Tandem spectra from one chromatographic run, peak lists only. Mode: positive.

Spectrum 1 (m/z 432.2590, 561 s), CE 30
[69.878,0.41], [78.006,0.46], [88.112,1.00], [170.020,0.43].

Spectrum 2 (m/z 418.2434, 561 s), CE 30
[57.730,0.96], [59.293,0.86], [59.884,0.89], [65.152,0.94], [74.190,1.00], [116.048,0.96], [140.749,0.97].

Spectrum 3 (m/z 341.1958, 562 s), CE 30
[62.671,0.87], [64.165,0.88], [68.175,0.83], [81.582,1.00], [104.325,0.99], [124.975,0.85], [164.303,0.94], [276.042,1.00].

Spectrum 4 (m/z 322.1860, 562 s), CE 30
[103.046,0.82], [128.854,0.77], [136.931,0.77], [187.168,0.81], [221.930,1.00], [266.244,0.85].

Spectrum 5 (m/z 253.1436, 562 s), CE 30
[50.224,1.00], [66.611,0.93].

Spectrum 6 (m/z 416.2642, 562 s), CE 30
[55.942,1.00], [128.110,0.78], [234.019,0.91], [303.784,0.81].

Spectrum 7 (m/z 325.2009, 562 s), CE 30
[54.590,1.00], [68.773,0.99], [86.550,0.90], [157.122,0.97].

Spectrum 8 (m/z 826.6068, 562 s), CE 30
[184.073,1.00], [768.554,0.06].

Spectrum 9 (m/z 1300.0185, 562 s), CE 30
[153.869,0.20], [173.108,0.21], [184.073,1.00], [196.871,0.25], [633.442,0.21], [870.766,0.19].

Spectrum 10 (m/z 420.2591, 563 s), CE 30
[73.177,0.90], [77.820,0.84], [80.308,0.83], [82.024,0.86], [101.060,1.00], [139.332,0.86], [179.129,0.85], [224.464,0.98].

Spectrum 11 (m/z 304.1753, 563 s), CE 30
[54.226,1.00], [265.198,1.00].

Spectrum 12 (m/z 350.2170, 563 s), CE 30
[57.242,0.99], [61.610,1.00], [61.823,0.80], [73.060,0.91], [88.657,0.80], [89.444,0.89], [96.807,0.85], [111.172,0.89], [119.399,0.78], [119.712,0.88], [157.997,0.90].

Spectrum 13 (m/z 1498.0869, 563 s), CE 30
[184.073,1.00], [185.076,0.06], [730.541,0.02], [731.540,0.02], [768.553,0.03].

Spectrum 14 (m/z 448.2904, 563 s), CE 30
[88.112,1.00], [90.070,0.43], [148.943,0.36], [174.840,0.35], [408.910,0.42].

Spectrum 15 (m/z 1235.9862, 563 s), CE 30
[152.964,0.12], [184.074,1.00], [336.399,0.11], [501.288,0.12].

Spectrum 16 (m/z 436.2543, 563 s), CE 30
[54.114,0.44], [94.204,0.54], [110.663,0.49], [149.024,1.00].

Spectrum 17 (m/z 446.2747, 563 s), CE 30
[88.112,1.00], [90.096,0.77], [102.127,0.94], [195.133,0.72], [388.827,0.82].

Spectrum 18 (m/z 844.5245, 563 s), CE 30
[91.088,0.06], [162.956,0.20], [172.184,0.07], [184.073,1.00], [251.264,0.06], [568.211,0.07], [595.061,0.07], [661.464,0.07], [785.455,0.13], [844.520,0.08].

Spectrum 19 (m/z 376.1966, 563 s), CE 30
[88.112,0.80], [99.044,1.00], [123.081,0.70], [217.784,0.60].

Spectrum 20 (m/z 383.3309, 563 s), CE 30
[54.064,0.22], [78.239,0.20], [100.934,0.22], [162.767,0.20], [383.331,1.00].

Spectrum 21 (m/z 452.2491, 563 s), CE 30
[51.272,0.81], [82.176,0.71], [88.351,1.00], [211.150,0.67], [223.637,0.65], [239.149,0.98], [402.617,0.83], [404.814,0.66].

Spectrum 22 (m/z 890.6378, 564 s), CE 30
[96.153,0.03], [184.073,1.00], [704.434,0.04], [832.591,0.04].

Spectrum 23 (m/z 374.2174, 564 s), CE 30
[51.652,0.89], [52.842,0.82], [58.680,0.78], [112.701,0.73], [176.083,0.78], [210.368,1.00].

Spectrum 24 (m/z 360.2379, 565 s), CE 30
[71.037,0.86], [96.041,0.93], [108.860,1.00], [139.987,0.82].

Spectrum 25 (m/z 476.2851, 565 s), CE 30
[56.483,0.91], [61.939,0.84], [121.385,0.85], [124.853,1.00], [141.257,0.74].

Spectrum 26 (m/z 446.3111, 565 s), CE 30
[83.105,0.62], [88.112,1.00], [102.128,0.70], [234.270,0.69], [329.054,0.62].

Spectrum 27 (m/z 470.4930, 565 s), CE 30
[81.918,0.43], [264.753,0.41], [369.358,0.57], [370.359,1.00], [388.794,0.43].

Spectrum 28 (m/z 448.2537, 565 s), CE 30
[88.112,1.00], [182.128,0.53], [193.905,0.51], [219.021,0.63].

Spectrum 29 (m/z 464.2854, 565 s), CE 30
[93.942,0.87], [150.096,1.00], [161.871,0.92], [235.963,0.83], [279.991,0.97].

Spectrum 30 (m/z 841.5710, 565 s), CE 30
[184.073,1.00], [410.106,0.15], [692.535,0.16], [828.193,0.15].

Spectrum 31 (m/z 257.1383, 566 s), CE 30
[75.960,1.00].

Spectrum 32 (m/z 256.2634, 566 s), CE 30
[56.465,0.13], [58.232,0.15], [87.679,0.13], [110.204,0.14], [111.044,0.16], [221.813,0.13], [256.263,1.00].

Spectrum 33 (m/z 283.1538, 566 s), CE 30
[53.132,1.00], [56.405,0.98], [61.544,0.89], [66.267,0.89], [176.466,0.94].

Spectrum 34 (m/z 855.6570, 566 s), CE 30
[146.981,0.85], [169.062,0.19], [184.074,0.74], [185.009,0.16], [230.999,0.17], [286.915,0.16], [671.506,0.19], [672.508,1.00], [796.492,0.33], [817.150,0.23].

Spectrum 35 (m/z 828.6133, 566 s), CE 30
[95.085,0.02], [146.982,0.61], [184.073,0.07], [339.289,0.07], [467.254,0.02], [487.222,0.03], [623.503,0.10], [645.485,1.00], [646.489,0.17], [769.477,0.29], [770.479,0.04].

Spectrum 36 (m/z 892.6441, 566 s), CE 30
[146.180,0.31], [184.075,1.00], [193.203,0.30], [276.073,0.36], [491.864,0.33].

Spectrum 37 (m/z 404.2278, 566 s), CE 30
[54.795,0.59], [67.204,0.51], [88.112,1.00], [101.059,0.54].

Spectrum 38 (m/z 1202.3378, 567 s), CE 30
[143.945,0.08], [146.982,0.16], [184.073,1.00], [185.075,0.12], [524.318,0.16], [645.491,0.14], [646.500,0.12], [1139.814,0.11].

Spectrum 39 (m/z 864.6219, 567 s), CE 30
[184.073,1.00], [806.566,0.05].

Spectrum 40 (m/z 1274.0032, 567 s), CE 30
[158.192,0.24], [184.073,1.00], [212.113,0.28], [264.821,0.27], [323.696,0.27], [698.459,0.33], [744.119,0.29], [1126.406,0.32].

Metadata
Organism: Caenorhabditis elegans
Instrument: Thermo Orbitrap ID-X Tribrid
Study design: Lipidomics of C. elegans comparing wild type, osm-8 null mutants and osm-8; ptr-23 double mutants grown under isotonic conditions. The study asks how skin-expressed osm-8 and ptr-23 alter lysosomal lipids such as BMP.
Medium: NGM plates with OP50, 51 mM NaCl
Genotype: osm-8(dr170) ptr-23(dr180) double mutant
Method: positive mode lipidomics, C18
Time: day 1 adult
Material: whole worms (day 1 adults)
Study: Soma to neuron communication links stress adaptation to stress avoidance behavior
